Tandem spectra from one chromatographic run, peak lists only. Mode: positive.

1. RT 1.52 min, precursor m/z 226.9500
Large (>20%): [158.964]
Medium (5-20%): [107.049 / 108.984 / 139.073]
Small (<5%): [96.025 / 128.940 / 162.965 / 176.975 / 185.078 / 190.835 / 213.076]

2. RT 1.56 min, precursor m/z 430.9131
Large (>20%): [107.965 / 127.145 / 142.068 / 149.022 / 159.094 / 167.033 / 175.088 / 175.123 / 188.070 / 189.074 / 191.968 / 209.090 / 211.139 / 227.079 / 249.062 / 251.159 / 277.129 / 286.034 / 287.002 / 329.169 / 346.133 / 347.180]

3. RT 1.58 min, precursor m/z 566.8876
Large (>20%): [116.102 / 188.070 / 221.087 / 232.875 / 264.141 / 283.104 / 285.100 / 303.095 / 304.100 / 335.144 / 353.263 / 364.100 / 393.123 / 442.308]
Medium (5-20%): [98.058 / 102.125 / 144.081 / 146.975 / 166.995 / 205.094 / 278.116 / 285.275]

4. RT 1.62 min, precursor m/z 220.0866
Large (>20%): [191.085 / 192.092]
Medium (5-20%): [105.043 / 132.042 / 189.068 / 190.078]
Small (<5%): [100.952 / 104.048 / 116.946 / 118.941 / 118.976 / 119.049 / 121.062 / 144.058 / 149.032 / 158.061 / 165.070 / 166.093 / 191.124 / 193.097 / 201.103 / 205.098]

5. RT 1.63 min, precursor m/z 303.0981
Large (>20%): [95.084 / 98.058 / 120.079 / 130.065 / 175.088 / 193.096 / 200.107 / 204.089 / 217.133 / 221.092 / 245.129 / 246.130]
Medium (5-20%): [121.084 / 129.099 / 144.078 / 172.110 / 192.091 / 218.137 / 220.085 / 222.095 / 287.152 / 288.150]

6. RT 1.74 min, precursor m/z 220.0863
Large (>20%): [191.086 / 192.093]
Medium (5-20%): [121.061 / 165.069 / 189.070 / 190.078 / 193.091 / 202.077 / 220.089]
Small (<5%): [98.973 / 103.056 / 105.044 / 106.072 / 107.050 / 112.085 / 115.051 / 121.105 / 142.040 / 152.062 / 171.060 / 203.083 / 204.094]

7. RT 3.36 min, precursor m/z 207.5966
Large (>20%): [103.052 / 119.034 / 120.079 / 136.060]
Medium (5-20%): [121.083 / 137.045 / 137.064]
Small (<5%): [104.057 / 110.032 / 203.085 / 205.099]

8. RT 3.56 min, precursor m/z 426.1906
Large (>20%): [104.050 / 160.060 / 164.093 / 263.106]
Medium (5-20%): [97.026 / 110.069 / 129.101 / 142.050 / 161.062 / 165.095 / 197.130 / 213.123 / 220.088 / 264.109 / 302.146 / 324.654 / 363.178 / 380.172 / 426.193]
Small (<5%): [132.065 / 183.114 / 266.123]

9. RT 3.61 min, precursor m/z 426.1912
Large (>20%): [104.051 / 160.061 / 164.093 / 263.106]
Medium (5-20%): [101.070 / 110.070 / 165.096 / 166.060 / 183.148 / 213.123 / 217.118 / 235.118 / 266.125 / 269.107 / 296.159 / 302.146 / 366.175 / 380.172 / 380.673 / 397.163 / 426.192]
Small (<5%): [324.656]

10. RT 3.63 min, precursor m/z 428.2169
Large (>20%): [164.094 / 217.118 / 263.106 / 380.172 / 380.672 / 422.213 / 422.882 / 426.191]
Medium (5-20%): [101.070 / 104.051 / 264.108 / 269.107 / 296.159 / 314.170 / 323.827 / 324.656 / 338.847 / 356.179 / 366.176 / 381.175 / 423.215 / 428.215]

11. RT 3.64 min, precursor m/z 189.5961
Large (>20%): [97.967 / 100.930 / 115.052 / 116.049 / 118.941 / 144.043 / 164.093]
Medium (5-20%): [96.960 / 107.046 / 108.939 / 118.065 / 120.042 / 122.057 / 128.938 / 131.059 / 132.041 / 135.043 / 135.946 / 149.069 / 149.978 / 164.137 / 165.071]

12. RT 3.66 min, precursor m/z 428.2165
Large (>20%): [164.093 / 217.119 / 263.106 / 380.171 / 422.214 / 422.882 / 426.191]
Medium (5-20%): [104.051 / 160.061 / 183.149 / 264.109 / 265.103 / 269.107 / 296.161 / 302.145 / 314.171 / 356.180 / 380.673 / 423.217 / 428.218]
Small (<5%): [314.832 / 363.180]

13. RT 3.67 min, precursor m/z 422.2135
Large (>20%): [149.022 / 164.093 / 263.106]
Medium (5-20%): [104.051 / 127.146 / 160.060 / 213.124 / 217.117]
Small (<5%): [129.099 / 141.112 / 244.165 / 264.109 / 275.166 / 279.141 / 293.174 / 296.160 / 314.171 / 371.191 / 416.231 / 418.708 / 419.721 / 420.242]

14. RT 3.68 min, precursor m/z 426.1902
Large (>20%): [101.069 / 104.051 / 110.069 / 160.060 / 164.093 / 263.106 / 269.105 / 380.172]
Medium (5-20%): [120.079 / 150.077 / 155.092 / 213.123 / 217.118 / 235.117 / 266.123 / 279.134 / 302.146 / 324.655 / 363.177 / 380.675 / 397.166 / 426.190]

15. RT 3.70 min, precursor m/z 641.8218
Large (>20%): [110.070 / 235.118 / 269.108 / 314.172 / 380.173 / 485.241 / 641.823]
Medium (5-20%): [104.050 / 139.080 / 166.061 / 199.107 / 217.122 / 241.112 / 351.709 / 362.036 / 363.177 / 366.175 / 421.090 / 424.985 / 485.735 / 541.150 / 582.290]

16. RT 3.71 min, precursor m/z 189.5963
Large (>20%): [116.048 / 144.044 / 164.093]
Medium (5-20%): [98.955 / 100.930 / 103.053 / 105.936 / 107.047 / 112.990 / 113.961 / 117.052 / 118.939 / 120.043 / 120.080 / 122.056 / 128.937 / 133.974 / 146.058 / 152.064 / 161.080 / 165.071 / 187.927]

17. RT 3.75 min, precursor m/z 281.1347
Large (>20%): [191.085 / 192.093 / 203.085 / 220.088]
Medium (5-20%): [110.069 / 115.053 / 120.079 / 129.101 / 150.076 / 155.059 / 190.077 / 193.096 / 202.078 / 204.092 / 205.100 / 219.079 / 221.092 / 235.110]
Small (<5%): [105.032 / 116.069 / 142.040 / 231.080]

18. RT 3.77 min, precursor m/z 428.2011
Large (>20%): [120.079 / 150.076 / 160.061 / 279.134]
Medium (5-20%): [101.069 / 110.069 / 121.082 / 280.138 / 380.172 / 428.205]
Small (<5%): [115.085 / 129.102 / 142.049 / 151.079 / 161.063 / 217.119 / 235.119 / 269.107 / 296.162 / 302.142 / 363.176 / 380.673]

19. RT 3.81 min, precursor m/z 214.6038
Large (>20%): [103.052 / 120.079 / 150.076]
Medium (5-20%): [151.079]
Small (<5%): [104.056 / 108.041 / 119.033 / 121.083 / 123.065 / 135.052]

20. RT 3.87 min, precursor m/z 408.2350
Large (>20%): [160.061 / 164.093 / 245.149]
Medium (5-20%): [165.095 / 246.152 / 408.236]
Small (<5%): [97.026 / 142.049 / 161.063]

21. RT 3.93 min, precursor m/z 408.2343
Large (>20%): [160.060 / 164.093 / 245.149]
Medium (5-20%): [165.095 / 246.153 / 408.235]
Small (<5%): [97.026 / 142.049]

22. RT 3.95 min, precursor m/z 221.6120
Large (>20%): [103.053 / 120.079 / 164.093]
Medium (5-20%): [120.042 / 121.049 / 165.096]
Small (<5%): [104.056 / 121.083 / 149.068 / 162.077 / 191.085]

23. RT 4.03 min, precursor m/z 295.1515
Large (>20%): [164.094 / 191.085 / 192.093 / 220.088]
Medium (5-20%): [110.069 / 115.051 / 120.078 / 123.077 / 129.100 / 130.065 / 175.118 / 190.077 / 193.098 / 202.077 / 203.084 / 204.091 / 205.103 / 221.092 / 235.112 / 263.107]
Small (<5%): [136.074 / 185.099]

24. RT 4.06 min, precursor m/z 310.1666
Large (>20%): [104.051 / 147.113 / 217.133 / 244.165]
Medium (5-20%): [116.069 / 120.079 / 129.101 / 130.084 / 169.097 / 181.075 / 226.155 / 245.129 / 245.169 / 308.104]
Small (<5%): [105.054 / 106.048 / 130.047 / 227.138 / 227.158 / 279.113 / 286.165 / 300.172]

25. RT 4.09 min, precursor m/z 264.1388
Large (>20%): [103.054 / 114.090 / 120.079 / 130.063 / 136.061 / 191.085 / 192.092]
Medium (5-20%): [110.071 / 119.035 / 121.082 / 128.935 / 129.100 / 139.038 / 142.084 / 160.060 / 164.093 / 183.094 / 185.165 / 205.098 / 220.087 / 221.092]
Small (<5%): [124.037]

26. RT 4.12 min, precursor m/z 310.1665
Large (>20%): [104.051 / 147.112 / 217.133 / 244.165]
Medium (5-20%): [101.106 / 120.079 / 129.100 / 130.085 / 181.076 / 218.136 / 226.155 / 245.128 / 245.149 / 245.168 / 286.166 / 300.169]
Small (<5%): [105.053 / 106.048 / 116.069 / 199.114 / 227.138 / 310.167]

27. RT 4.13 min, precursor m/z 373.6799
Large (>20%): [129.100 / 167.081 / 195.075 / 211.143 / 217.134 / 244.165 / 259.075 / 341.682]
Medium (5-20%): [110.070 / 116.069 / 120.081 / 147.114 / 176.039 / 178.049 / 183.147 / 185.078 / 226.156 / 245.169 / 260.080 / 264.134 / 328.694 / 342.183]

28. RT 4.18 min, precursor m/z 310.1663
Large (>20%): [104.051 / 147.111 / 244.165]
Medium (5-20%): [120.079 / 129.101 / 130.085 / 201.122 / 217.133 / 226.155 / 245.129 / 245.148 / 245.169]
Small (<5%): [106.047 / 112.111 / 136.075 / 148.114 / 155.116 / 199.115 / 218.136 / 227.138 / 286.167 / 300.171]

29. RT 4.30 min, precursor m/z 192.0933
Large (>20%): [164.093]
Medium (5-20%): [106.063 / 115.053 / 120.042 / 120.079 / 121.049 / 132.081 / 144.043 / 162.089 / 165.094 / 192.094]
Small (<5%): [98.953 / 99.040 / 105.976 / 107.079 / 117.055 / 134.058 / 146.057 / 149.069 / 169.133 / 178.109 / 190.108]

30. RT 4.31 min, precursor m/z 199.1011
Large (>20%): [120.079 / 164.093 / 197.129]
Medium (5-20%): [98.057 / 113.963 / 114.968 / 115.053 / 117.931 / 120.040 / 121.049 / 124.966 / 129.067 / 135.942 / 136.049 / 144.076 / 146.094 / 149.066 / 151.061 / 154.073 / 165.093 / 169.136 / 174.086]

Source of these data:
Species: Xenorhabdus
Mass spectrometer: impact
Preparation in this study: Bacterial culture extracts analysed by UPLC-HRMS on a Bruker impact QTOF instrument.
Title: Xenorhabdus Photorhabdus GoetheUni
